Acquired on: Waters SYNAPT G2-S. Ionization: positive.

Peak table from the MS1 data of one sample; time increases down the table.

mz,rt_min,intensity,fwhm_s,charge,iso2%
486.7597,17.13,5.6e2,69,-,-
386.8371,17.13,3.9e2,53,-,-
364.8196,17.13,3.7e2,53,-,-
330.8495,17.20,4.2e2,56,-,-
302.0794,17.20,4.1e2,28,-,-
404.8112,17.20,4.0e2,53,-,-
524.7452,17.20,3.1e2,76,-,-
431.8029,17.20,2.2e2,23,-,-
541.7095,17.20,2.1e2,41,-,-
407.8244,17.26,8.8e2,36,-,-
309.8658,17.26,5.3e2,43,-,-
412.7658,17.26,4.2e2,156,-,-
281.8583,17.26,3.7e2,33,-,-
354.8665,17.26,3.7e2,33,-,-
387.7992,17.26,3.4e2,40,-,-
419.7850,17.26,3.4e2,48,-,-
613.1605,17.26,3.3e2,59,-,-
427.7681,17.26,3.2e2,39,-,-
224.9089,17.26,2.9e2,44,-,-
319.8482,17.26,2.6e2,20,-,-
487.7519,17.26,2.5e2,31,-,-
299.8343,17.26,2.1e2,23,-,-
288.9208,17.34,1.4e3,97,-,-
341.8368,17.34,5.5e2,28,-,-
350.8909,17.34,4.9e2,76,-,-
324.8278,17.34,4.1e2,33,-,-
508.7470,17.34,2.4e2,28,-,-
531.7553,17.34,2.4e2,31,-,-
267.8743,17.40,4.4e2,76,-,-
484.7621,17.40,3.4e2,36,-,-
386.8468,17.40,3.2e2,39,-,-
359.8332,17.40,2.9e2,28,-,-
471.7571,17.40,2.9e2,35,-,-
499.7640,17.40,2.7e2,28,-,-
370.8404,17.40,2.6e2,35,-,-
452.7892,17.40,2.2e2,31,-,-
529.7566,17.40,2.2e2,39,-,-
432.7809,17.40,2.0e2,31,-,-
407.8177,17.45,9.4e2,89,1,-
360.8831,17.45,5.6e2,159,-,-
370.0515,17.45,4.4e2,203,-,-
546.7336,17.45,3.3e2,24,-,-
401.7697,17.45,2.9e2,33,-,-
384.8071,17.45,2.8e2,41,-,-
296.9014,17.45,2.8e2,51,-,-
480.9450,17.45,2.5e2,103,-,-
367.8281,17.53,1.3e3,99,-,-
401.8032,17.53,7.3e2,36,-,-
453.7788,17.53,6.5e2,28,-,-
375.8471,17.53,6.2e2,108,-,-
357.8375,17.53,5.0e2,31,-,-
414.8045,17.53,4.5e2,28,-,-
479.7484,17.53,4.4e2,31,-,-
334.8161,17.53,4.3e2,59,-,-
371.8308,17.53,4.3e2,104,-,-
461.7725,17.53,4.1e2,48,-,-
365.8324,17.53,3.1e2,56,-,-
469.7593,17.53,2.9e2,36,-,-
435.7837,17.53,2.9e2,76,-,-
304.8922,17.53,2.5e2,103,-,-
468.7525,17.53,2.3e2,23,-,-
324.8321,17.59,7.3e2,84,-,-
405.8496,17.59,5.5e2,28,-,-
507.7463,17.59,4.0e2,48,-,-
140.0689,17.59,3.3e2,56,-,-
383.8452,17.59,3.3e2,31,-,-
475.8083,17.59,3.2e2,36,-,-
309.9377,17.59,3.1e2,95,-,-
411.7499,17.59,3.0e2,28,-,-
295.8332,17.67,5.2e2,112,-,-
357.8094,17.67,3.9e2,64,-,-
367.8003,17.67,3.6e2,59,-,-
409.8117,17.67,3.2e2,61,-,-
387.8050,17.67,2.6e2,20,-,-
445.8045,17.67,2.4e2,88,-,-
477.7763,17.73,6.4e2,23,-,-
345.8506,17.73,6.2e2,71,-,-
315.8566,17.73,3.6e2,52,-,-
475.7748,17.73,3.4e2,31,-,-
492.7807,17.73,3.1e2,20,-,-
347.8588,17.73,2.7e2,28,-,-
151.9227,17.73,2.6e2,33,-,-
429.7976,17.73,2.0e2,36,-,-
470.7994,17.81,3.5e2,100,-,-
386.8352,17.81,3.0e2,71,-,-
401.8132,17.81,2.9e2,24,-,-
507.7790,17.81,2.2e2,31,-,-
316.8673,17.81,2.1e2,31,-,-
357.8005,17.81,2.0e2,24,-,-
428.0390,17.86,5.1e2,36,-,-
363.8157,17.86,4.1e2,61,-,-
424.7915,17.86,3.9e2,31,-,-
405.7934,17.86,3.1e2,48,-,-
467.7893,17.86,3.1e2,77,-,-
457.7945,17.86,3.0e2,49,-,-
356.8058,17.86,2.9e2,28,-,-
439.8035,17.86,2.3e2,43,-,-
283.8848,17.86,2.0e2,39,-,-
362.9218,17.92,4.1e2,33,-,-
441.7875,17.92,3.5e2,64,-,-
385.8526,17.92,3.3e2,41,-,-
330.8429,17.92,3.1e2,36,-,-
411.8148,17.92,2.6e2,31,-,-
559.7582,17.92,2.6e2,48,-,-
427.7635,17.92,2.5e2,36,-,-
391.8012,17.92,2.4e2,36,-,-
550.7517,17.92,2.3e2,48,-,-
471.7920,17.92,2.2e2,99,-,-
355.0728,17.92,1.9e2,48,-,-
411.7571,18.00,4.7e2,23,-,-
387.8375,18.00,4.3e2,104,-,-
477.7822,18.00,3.8e2,44,-,-
364.8240,18.00,3.7e2,15,-,-
371.8201,18.00,2.7e2,33,-,-
382.8318,18.00,2.5e2,36,-,-
388.8350,18.00,2.5e2,28,-,-
519.7360,18.00,2.4e2,52,-,-
296.8382,18.00,2.2e2,36,-,-
401.7758,18.00,1.9e2,39,-,-
362.9259,18.06,5.2e2,64,-,-
341.8314,18.06,5.1e2,16,-,-
308.8616,18.06,4.6e2,43,-,-
340.8421,18.06,4.4e2,56,-,-
613.1549,18.06,4.0e2,56,-,-
476.7698,18.06,2.9e2,20,-,-
350.8908,18.14,5.7e2,61,-,-
301.8422,18.14,5.5e2,35,-,-
429.2376,18.14,4.7e2,56,-,-
434.7806,18.14,4.6e2,92,-,-
376.8559,18.14,4.5e2,100,-,-
375.8118,18.14,4.0e2,100,-,-
395.7944,18.14,3.8e2,23,-,-
409.8245,18.14,3.6e2,39,-,-
381.8209,18.14,3.6e2,59,-,-
389.8130,18.14,3.6e2,56,-,-
332.8490,18.14,3.4e2,51,-,-
464.0782,18.14,3.2e2,111,-,-
358.8415,18.14,3.0e2,28,-,-
454.7837,18.14,3.0e2,36,-,-
407.7815,18.14,2.9e2,24,-,-
294.8370,18.14,2.7e2,33,-,-
502.7623,18.14,2.3e2,39,-,-
348.0640,18.19,5.5e2,76,-,-
309.8611,18.19,5.2e2,108,-,-
464.7739,18.19,4.2e2,31,-,-
302.0771,18.19,4.1e2,79,-,-
422.8544,18.19,4.0e2,36,-,-
484.7605,18.19,3.5e2,56,-,-
359.8332,18.19,2.7e2,39,-,-
391.8230,18.19,2.4e2,48,-,-
409.7877,18.19,2.4e2,43,-,-
526.9504,18.19,2.0e2,28,-,-
596.7032,18.19,2.0e2,39,-,-
218.8669,18.27,3.2e2,52,-,-
411.7908,18.27,3.1e2,56,-,-
584.7242,18.27,1.8e2,39,-,-
370.8283,18.33,3.1e2,36,-,-
370.8362,18.33,3.0e2,36,-,-
314.8472,18.33,2.6e2,51,-,-
569.7548,18.33,2.4e2,31,-,-
319.8440,18.33,2.4e2,23,-,-
574.6939,18.33,2.0e2,31,-,-
475.8114,18.33,1.6e2,31,-,-
379.8240,18.38,7.0e2,179,-,-
399.7953,18.38,6.5e2,56,-,-
412.7983,18.38,5.1e2,56,-,-
439.7912,18.38,4.9e2,199,-,-
296.9090,18.38,3.8e2,44,-,-
301.8499,18.38,3.5e2,24,-,-
349.7918,18.38,2.7e2,28,-,-
312.8409,18.38,1.4e2,24,-,-
345.8560,18.46,4.9e2,41,-,-
392.8239,18.46,4.4e2,28,-,-
552.7482,18.46,4.1e2,75,-,-
341.8327,18.46,3.4e2,36,-,-
357.8047,18.46,2.7e2,28,-,-
399.8320,18.46,2.6e2,52,-,-
355.7997,18.46,2.5e2,59,-,-
363.8116,18.46,2.3e2,20,-,-
397.8230,18.46,2.0e2,28,-,-
407.8208,18.52,8.7e2,84,-,-
402.8060,18.52,7.3e2,97,-,-
308.8644,18.52,5.4e2,36,-,-
403.8061,18.52,3.3e2,28,-,-
387.8056,18.52,3.1e2,35,-,-
480.2742,18.52,2.6e2,51,-,-
447.7999,18.52,2.4e2,52,-,-
390.7815,18.52,1.7e2,24,-,-
467.7942,18.60,4.1e2,36,-,-
337.8537,18.60,3.8e2,31,-,-
297.8345,18.60,3.5e2,67,-,-
479.7504,18.60,3.1e2,48,-,-
224.9131,18.60,2.9e2,56,-,-
463.7771,18.60,2.7e2,87,-,-
332.9488,18.60,1.6e2,39,-,-
391.8146,18.66,4.3e2,92,-,-
269.8724,18.66,2.8e2,59,-,-
324.8295,18.66,2.8e2,60,-,-
371.8261,18.66,2.6e2,31,-,-
353.8568,18.66,2.4e2,28,-,-
397.7980,18.74,4.5e2,33,-,-
478.7422,18.74,2.7e2,52,-,-
508.7394,18.74,2.0e2,33,-,-
285.8845,18.79,6.6e2,48,-,-
328.8780,18.79,3.8e2,31,-,-
447.8136,18.79,3.8e2,28,-,-
508.1049,18.79,3.6e2,100,-,-
379.7853,18.79,3.5e2,20,-,-
527.1506,18.79,3.2e2,80,-,-
343.8325,18.79,2.3e2,67,-,-
554.7426,18.79,2.3e2,31,-,-
664.1732,18.85,4.0e2,51,-,-
376.8470,18.85,3.4e2,24,-,-
217.8604,18.85,3.2e2,48,-,-
462.7451,18.85,2.0e2,51,-,-
459.7958,18.93,2.9e2,39,-,-
475.7795,18.93,2.0e2,43,-,-
314.8421,18.93,1.6e2,39,-,-
339.8281,18.98,6.8e2,36,-,-
337.8604,18.98,4.2e2,64,-,-
395.7937,18.98,4.1e2,72,-,-
314.8807,18.98,3.2e2,28,-,-
353.8295,18.98,2.7e2,16,-,-
408.8231,18.98,2.6e2,95,-,-
417.8118,18.98,2.3e2,52,-,-
517.7614,18.98,1.9e2,52,-,-
389.7829,18.98,1.7e2,36,-,-
443.7888,18.98,1.6e2,28,-,-
556.7148,18.98,1.5e2,59,-,-
365.1039,19.06,9.5e2,72,-,-
334.8260,19.06,7.6e2,20,-,-
429.2337,19.06,5.2e2,44,-,-
348.8871,19.06,5.2e2,92,-,-
270.9059,19.06,4.6e2,48,-,-
361.8199,19.06,3.5e2,59,-,-
357.8051,19.06,3.3e2,24,-,-
308.8763,19.06,3.1e2,28,-,-
333.8201,19.06,2.5e2,75,-,-
323.8249,19.06,2.4e2,28,-,-
241.8867,19.06,2.2e2,36,-,-
390.7972,19.06,1.5e2,31,-,-
430.9106,19.12,4.0e2,60,-,-
387.8385,19.12,4.0e2,64,-,-
367.7989,19.12,3.2e2,59,-,-
409.8209,19.12,2.8e2,31,-,-
319.8158,19.12,2.0e2,31,-,-
334.8454,19.12,1.9e2,52,-,-
385.8351,19.20,6.0e2,56,-,-
330.8469,19.20,4.7e2,75,-,-
429.7696,19.20,3.1e2,200,-,-
457.7631,19.20,2.8e2,48,-,-
393.8216,19.20,2.7e2,51,-,-
403.8078,19.26,3.9e2,75,-,-
402.7707,19.26,3.0e2,64,-,-
377.8531,19.26,2.9e2,95,-,-
485.7648,19.26,2.9e2,20,-,-
479.7728,19.26,2.9e2,28,-,-
234.8645,19.26,2.8e2,28,-,-
282.9003,19.26,2.5e2,51,-,-
418.8785,19.26,2.0e2,39,-,-
248.8831,19.26,1.6e2,48,-,-
363.8571,19.31,4.6e2,51,-,-
449.7757,19.31,4.1e2,36,-,-
224.9098,19.31,4.0e2,69,-,-
289.8614,19.31,3.9e2,24,-,-
461.7683,19.31,3.9e2,48,-,-
389.8095,19.31,3.4e2,16,-,-
435.7885,19.31,3.3e2,72,-,-
309.8522,19.31,2.9e2,48,-,-
336.8638,19.31,2.8e2,39,-,-
491.7719,19.31,2.0e2,28,-,-
467.8010,19.31,1.7e2,33,-,-
365.0992,19.39,5.7e2,56,-,-
470.7963,19.39,4.4e2,60,-,-
341.8359,19.39,4.2e2,80,-,-
456.7630,19.39,3.7e2,44,-,-
467.7920,19.39,2.9e2,95,-,-
426.7920,19.39,2.8e2,28,-,-
475.7697,19.39,2.5e2,28,-,-
332.8472,19.39,2.2e2,52,-,-
369.7972,19.39,1.8e2,41,-,-
502.7552,19.39,1.4e2,48,-,-
414.2682,19.45,7.4e2,88,-,-
318.8580,19.45,6.6e2,56,-,-
296.9040,19.45,6.0e2,39,-,-
407.7876,19.45,4.1e2,44,-,-
314.8482,19.45,3.3e2,88,-,-
299.8320,19.45,2.7e2,39,-,-
348.8811,19.45,2.5e2,48,-,-
467.7560,19.45,2.2e2,52,-,-
412.7566,19.45,2.2e2,31,-,-
519.7436,19.45,2.1e2,23,-,-
596.7092,19.45,2.1e2,36,-,-
499.7556,19.45,2.1e2,56,-,-
295.8772,19.45,2.1e2,33,-,-
486.8631,19.45,2.1e2,20,-,-
317.8152,19.45,1.8e2,24,-,-
269.9133,19.53,6.4e2,84,-,-
328.8731,19.53,5.1e2,56,-,-
319.8491,19.53,5.0e2,59,-,-
424.7931,19.53,4.1e2,28,-,-
370.8370,19.53,4.0e2,63,-,-
363.8158,19.53,3.9e2,72,-,-
484.7650,19.53,3.5e2,48,-,-
462.7801,19.53,3.3e2,33,-,-
304.8919,19.53,2.9e2,39,-,-
553.7487,19.53,2.8e2,36,-,-
364.8230,19.53,2.6e2,75,-,-
404.8077,19.53,2.3e2,39,-,-
242.9265,19.53,1.6e2,23,-,-
552.7426,19.59,4.4e2,131,-,-
355.0704,19.59,4.0e2,51,-,-
434.7784,19.59,3.7e2,123,-,-
308.8623,19.59,3.6e2,43,-,-
302.0815,19.59,2.7e2,59,-,-
381.8260,19.59,2.6e2,35,-,-
445.8010,19.59,2.5e2,60,-,-
387.8065,19.59,2.4e2,44,-,-
417.8121,19.59,2.3e2,28,-,-
240.8810,19.66,8.0e2,36,-,-
286.9212,19.66,3.3e2,75,-,-
335.8531,19.66,2.9e2,39,-,-
258.8850,19.66,2.8e2,24,-,-
351.8330,19.66,2.8e2,84,-,-
417.7724,19.66,2.8e2,72,-,-
424.8934,19.66,2.5e2,75,-,-
375.8569,19.66,2.2e2,44,-,-
386.7984,19.66,2.1e2,80,-,-
525.7526,19.66,1.7e2,35,-,-
295.8699,19.72,6.0e2,151,-,-
269.9093,19.72,5.3e2,154,-,-
469.7587,19.72,3.3e2,79,-,-
340.8076,19.72,2.8e2,20,-,-
319.8213,19.72,2.7e2,44,-,-
464.7447,19.72,2.4e2,48,-,-
438.8230,19.72,2.3e2,24,-,-
618.6929,19.72,2.1e2,39,-,-
321.8865,19.72,1.9e2,33,-,-
302.8529,19.72,1.9e2,48,-,-
665.1737,19.72,1.7e2,64,-,-
411.7952,19.78,4.2e2,31,-,-
291.8543,19.78,3.1e2,48,-,-
270.9115,19.78,3.1e2,31,-,-
427.7962,19.78,2.5e2,36,-,-
427.7713,19.78,2.2e2,28,-,-
412.7746,19.78,2.2e2,59,-,-
400.8156,19.78,2.1e2,33,-,-
390.8147,19.78,1.9e2,48,-,-
367.8227,19.86,5.3e2,24,-,-
412.7965,19.86,5.1e2,39,-,-
323.8288,19.86,4.4e2,41,-,-
437.8226,19.86,4.0e2,36,-,-
340.8425,19.86,3.5e2,36,-,-
409.8094,19.86,3.0e2,44,-,-
414.2621,19.86,2.8e2,36,-,-
441.7857,19.86,2.7e2,131,-,-
602.7320,19.86,1.9e2,44,-,-
290.8594,19.91,8.2e2,128,-,-
392.8087,19.91,4.9e2,79,-,-
350.8206,19.91,3.4e2,44,-,-
508.1032,19.91,1.9e2,28,-,-
409.8183,19.99,4.3e2,31,-,-
394.7884,19.99,4.2e2,75,-,-
464.7855,19.99,3.6e2,51,-,-
453.7829,19.99,3.4e2,64,-,-
302.0749,19.99,3.1e2,28,-,-
382.8572,19.99,2.7e2,41,-,-
485.7584,19.99,2.6e2,28,-,-
227.8835,19.99,2.4e2,36,-,-
439.7650,19.99,2.3e2,36,-,-
308.8570,19.99,2.3e2,52,-,-
496.3355,19.99,2.2e2,77,-,-
664.1664,20.05,3.8e2,235,-,-
317.8201,20.05,3.5e2,31,-,-
475.8088,20.05,2.8e2,108,-,-
251.8692,20.05,2.8e2,39,-,-
444.7692,20.05,2.7e2,33,-,-
396.7889,20.13,5.9e2,75,-,-
408.7923,20.13,3.1e2,99,-,-
315.8580,20.13,3.1e2,67,-,-
507.7481,20.13,2.9e2,61,-,-
518.3183,20.13,2.5e2,52,-,-
492.7698,20.13,2.2e2,36,-,-
377.8425,20.13,1.5e2,28,-,-
347.8165,20.19,5.3e2,88,-,-
347.8494,20.19,5.3e2,140,-,-
368.8336,20.19,4.4e2,23,-,-
331.8474,20.19,4.1e2,84,-,-
386.8401,20.19,4.0e2,100,-,-
371.8071,20.19,3.5e2,28,-,-
405.8419,20.19,2.2e2,23,-,-
287.8488,20.19,2.1e2,36,-,-
357.8407,20.24,8.5e2,67,-,-
329.8497,20.24,7.6e2,28,-,-
262.8620,20.24,6.0e2,48,-,-
313.8785,20.24,5.1e2,23,-,-
234.8627,20.24,4.4e2,56,-,-
379.8165,20.24,3.8e2,43,-,-
386.8338,20.24,3.1e2,36,-,-
429.7632,20.24,2.5e2,36,-,-
